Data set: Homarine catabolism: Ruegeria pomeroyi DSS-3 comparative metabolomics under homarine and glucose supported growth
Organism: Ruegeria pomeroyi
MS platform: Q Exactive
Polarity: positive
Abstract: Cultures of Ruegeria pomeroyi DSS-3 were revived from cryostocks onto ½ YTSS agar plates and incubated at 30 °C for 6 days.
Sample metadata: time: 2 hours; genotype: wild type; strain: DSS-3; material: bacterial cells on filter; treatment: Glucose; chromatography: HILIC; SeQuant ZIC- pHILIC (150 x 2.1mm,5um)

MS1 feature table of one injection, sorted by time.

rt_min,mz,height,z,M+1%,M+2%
5.10,136.0870,7.6e4,-,-,-
5.10,145.0973,6.6e4,-,-,-
5.10,170.0925,5.5e4,-,-,-
5.10,156.0769,5.5e4,-,-,-
5.10,87.0923,5.4e4,-,-,-
5.10,149.0823,5.3e4,-,-,-
5.10,99.0670,5.0e4,-,-,-
5.10,152.0819,5.0e4,-,-,-
5.10,164.0931,4.9e4,-,-,-
5.10,126.1028,4.8e4,-,-,-
5.10,163.0978,4.5e4,-,-,-
5.12,117.0662,7.2e4,-,-,-
5.12,96.0449,5.5e4,-,-,-
5.12,128.0820,5.2e4,-,-,-
5.12,139.0979,4.1e4,-,-,-
5.12,115.0869,4.1e4,-,-,-
5.12,141.0470,4.1e4,-,-,-
5.12,186.2217,2.5e4,-,-,-
5.12,537.1660,2.5e4,-,-,-
5.13,137.0589,7.8e4,-,-,-
5.16,151.1230,2.0e4,-,-,-
5.18,137.0652,2.0e5,-,-,-
5.19,188.1282,1.9e4,-,-,-
5.21,179.1260,3.1e4,-,-,-
5.23,102.0666,1.5e5,-,-,-
5.23,145.0972,1.4e5,-,-,-
5.23,103.0870,1.1e5,-,-,-
5.23,89.0715,9.9e4,-,-,-
5.23,232.1194,7.4e4,-,-,-
5.23,158.0926,6.1e4,-,-,-
5.23,143.0816,6.1e4,-,-,-
5.23,130.0612,4.8e4,-,-,-
5.23,85.0403,3.9e4,-,-,-
5.23,257.1498,2.1e4,-,-,-
5.23,72.0451,1.8e4,-,-,-
5.23,196.0818,1.6e4,-,-,-
5.24,99.0670,1.7e5,-,-,-
5.24,125.0823,1.7e5,-,-,-
5.24,85.0766,1.7e5,-,-,-
5.24,115.0869,1.6e5,-,-,-
